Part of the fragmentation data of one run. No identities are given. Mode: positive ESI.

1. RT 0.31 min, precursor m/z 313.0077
54.0082|38,63.9001|39,70.0654|86,98.9752|52,136.9308|66,154.9417|294,161.0377|52,170.0127|81,172.9517|445,188.0231|475,189.0249|45,197.9520|1000,206.0343|105,208.9702|48,215.9627|200,222.9837|910,248.9644|59,266.9730|167,267.9684|68,270.9528|65,295.0151|146,295.9572|55

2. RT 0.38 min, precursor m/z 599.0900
198.9686|56,216.9785|750,331.0087|53,335.0063|1000,336.0095|71,467.0493|198

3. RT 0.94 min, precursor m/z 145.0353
62.9295|149,78.9973|30,84.9599|83,97.0078|63,98.0604|46,103.9555|106,104.0088|49,118.0653|153,118.9675|28,121.9662|865,122.0193|1000,126.9555|25

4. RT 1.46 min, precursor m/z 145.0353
62.9295|168,84.9599|96,97.0075|65,103.9556|104,104.0088|36,118.9676|22,121.9662|966,122.0193|1000,126.9554|28,145.0351|26

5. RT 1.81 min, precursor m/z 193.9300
58.0657|315,107.0492|47,135.0442|1000,170.9143|282,188.9248|476,193.9303|430

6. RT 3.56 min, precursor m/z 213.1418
88.0759|17,113.0166|10,114.9593|9,129.0479|278,131.0273|60,131.9302|17,145.0429|392,147.0220|19,149.9405|23,152.8875|11,166.8293|10,179.0998|48,195.1311|227,197.1103|99,205.9641|10,213.1418|1000

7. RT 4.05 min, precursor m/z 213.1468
84.9597|46,88.0758|61,129.0480|43,131.9296|173,140.9997|35,145.0428|144,149.9405|230,173.0007|33,195.1308|41,213.1445|1000

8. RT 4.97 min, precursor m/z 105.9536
64.9277|1000,64.9552|20,97.0076|136

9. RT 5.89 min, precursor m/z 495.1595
104.1070|863,107.0388|56,124.9996|63,168.9945|65,180.1430|54,184.0731|1000,217.9536|61,297.1837|54,333.7426|70,483.1917|70,493.1454|64,495.1599|299

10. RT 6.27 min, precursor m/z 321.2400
65.0312|47,67.8926|41,73.0034|51,115.1206|50,256.8411|74,274.8530|90,289.8311|57,304.8201|57,313.3766|50,321.2401|1000

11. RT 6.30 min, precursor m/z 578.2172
51.9313|36,181.9303|95,188.9243|69,199.9412|63,208.9310|64,226.9407|376,227.9356|944,241.0321|54,283.9618|1000,295.9623|102,305.2351|44,313.9713|77,471.1620|100,473.1755|711,491.1876|389

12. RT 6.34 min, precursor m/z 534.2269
170.9144|95,188.9248|116,195.9462|198,208.9298|99,213.9563|1000,226.9403|327,251.9708|37,269.9826|400,335.1664|88,337.1808|68,353.1053|21,353.1678|22,415.1341|25,417.1487|43,471.1554|127,473.1754|465,489.1646|25,491.1858|281,514.2020|27,534.2280|32

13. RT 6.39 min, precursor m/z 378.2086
72.9374|75,86.0965|29,90.9478|21,104.1067|20,184.0739|69,331.1343|22,333.1514|130,335.1665|490,336.1694|73,337.1822|1000,338.1838|113,353.1792|26,355.1930|649,356.1966|62,378.2101|23

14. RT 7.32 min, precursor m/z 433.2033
55.9348|55,72.9373|239,90.9478|43,91.0543|63,102.9926|44,112.9999|107,149.1130|50,169.0256|360,237.2402|48,357.1511|77,359.1664|1000,360.1704|65

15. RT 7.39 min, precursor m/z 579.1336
72.9373|54,127.9219|33,131.9759|33,178.9775|43,183.1176|35,301.2080|34,357.1505|80,359.1666|1000,360.1695|165,477.1036|323

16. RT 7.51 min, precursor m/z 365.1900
90.9476|21,279.1038|98,280.1036|24,281.1188|194,283.1349|144,299.1299|86,301.1457|1000,302.1483|77,319.1562|421,324.1609|28

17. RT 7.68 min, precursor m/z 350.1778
72.9376|72,151.0207|23,305.1198|109,307.1355|479,308.1387|48,309.1507|1000,310.1526|74,325.1456|57,327.1617|696,328.1644|38,350.1804|68

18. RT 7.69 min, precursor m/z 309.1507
69.0696|43,70.9581|48,72.9372|253,90.9480|53,244.9807|124,305.1194|225,307.1346|1000,309.1512|996

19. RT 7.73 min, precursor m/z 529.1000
55.9349|53,56.9426|43,61.9916|24,70.9582|40,71.9186|22,72.9374|213,90.9478|95,91.0544|30,120.8967|27,126.9844|29,129.9763|28,144.9948|36,146.9891|30,149.0048|39,161.0047|25,165.9706|39,178.9788|48,189.0361|34,235.0428|31,271.8813|28,272.0267|29,381.1520|48,383.1671|1000,384.1703|126,436.3351|29

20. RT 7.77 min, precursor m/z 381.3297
111.9620|7,113.0166|12,129.0478|159,131.0274|14,145.0429|209,179.0335|6,347.2890|13,363.3198|61,364.3193|9,365.2982|16,381.3297|1000

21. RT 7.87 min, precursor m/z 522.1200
67.9870|35,83.0098|35,89.0252|36,331.1354|42,333.1494|264,335.1667|1000,336.1692|67,367.7514|45,481.0958|63,482.0905|50

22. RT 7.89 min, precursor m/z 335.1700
55.9349|41,67.0546|16,70.9581|12,72.9374|70,73.0166|8,81.0701|11,90.9475|36,95.0854|9,126.9841|8,128.9629|9,144.9587|7,146.9737|11,151.0207|7,165.0359|12,165.9710|8,168.9943|7,170.9739|9,178.9795|11,191.0506|8,201.0360|11,215.0522|30,235.0401|9,237.0577|55,238.0612|9,243.0653|21,255.0681|42,256.0712|8,277.0870|8,281.0979|26,283.1151|59,285.1302|11,329.1202|27,331.1357|121,332.1368|9,333.1509|337,335.1666|1000

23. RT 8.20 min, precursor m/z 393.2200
70.9582|29,72.9374|40,307.1349|180,309.1507|308,310.1523|33,311.1662|315,312.1700|25,327.1611|121,329.1772|1000,330.1801|84,347.1881|257,348.1929|24,352.1939|59

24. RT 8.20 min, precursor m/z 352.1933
70.9583|51,72.9375|92,81.0700|42,90.9477|43,165.0365|20,305.1187|38,307.1353|251,308.1384|36,309.1504|396,310.1539|40,311.1664|276,312.1678|21,325.1442|46,327.1619|180,329.1772|1000,330.1798|91,347.1880|249,352.1935|58

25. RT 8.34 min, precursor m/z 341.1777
118.9799|58,132.9955|360,137.8953|27,142.9806|50,144.9958|192,147.0111|108,155.0161|108,158.9751|40,159.0111|112,169.0321|118,172.9905|301,173.0269|54,174.9906|45,176.9855|545,181.0307|36,183.0475|131,185.0113|40,185.0616|32,187.0061|546,189.0054|115,190.0097|112,191.0009|1000,192.0029|39,197.0638|159,201.0215|255,203.0215|38,205.0168|466,211.0778|42,215.0366|60,219.0328|72,225.0956|53,229.0537|49,295.8900|37,338.1668|32,339.1673|49

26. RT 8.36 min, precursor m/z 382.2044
64.0098|42,115.1022|51,132.9957|279,144.9956|133,147.0109|48,155.0159|73,158.9755|64,159.0108|93,169.0329|101,172.9911|237,174.9891|90,176.9855|568,183.0479|130,187.0052|661,187.0424|67,188.0106|66,189.0058|85,191.0008|1000,197.0637|108,201.0219|594,205.0164|523,215.0372|184,219.0330|242,255.0713|60,290.9715|58,337.1465|95,339.1631|330,341.1784|667

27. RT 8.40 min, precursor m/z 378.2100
51.9790|48,64.9224|52,149.0904|62,271.0545|60,335.1663|431,337.1821|1000,355.1923|342

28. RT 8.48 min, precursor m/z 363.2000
72.9377|84,87.0107|63,89.0867|74,359.1660|148,361.1834|262,363.1974|1000

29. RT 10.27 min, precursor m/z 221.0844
57.0158|54,57.0186|56,62.0155|58,73.0470|662,74.9185|65,91.0575|1000,149.1679|90,221.0837|406

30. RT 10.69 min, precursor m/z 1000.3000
51.0252|60,51.0607|51,60.0665|62,73.0471|362,77.0051|62,91.0573|653,149.0451|449,150.0453|75,167.0556|540,168.0562|92,169.0523|165,193.9897|84,221.0843|147,223.0831|104,225.0434|533,226.0454|105,227.0403|497,228.0407|130,229.0364|84,239.0946|1000,240.0957|392,241.0920|499,242.0943|120,295.1039|108,296.1057|103,298.1012|75,299.0603|319,300.0609|146,301.0590|350,302.0596|125,339.7646|90,715.4264|89,966.8271|78

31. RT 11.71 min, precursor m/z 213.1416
51.9894|18,57.9953|18,75.9470|21,90.9247|21,128.1516|19,129.0478|176,131.0272|34,145.0428|314,179.1001|29,195.1317|239,197.1104|117,213.1417|1000

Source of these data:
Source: Mus musculus
MS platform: Q Exactive
Preparation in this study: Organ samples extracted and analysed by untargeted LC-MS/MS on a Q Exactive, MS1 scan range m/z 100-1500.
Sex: female
Material: brain
Data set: ABX 3D Mouse Plates 22-28
Keywords: 3DMouse
Accession: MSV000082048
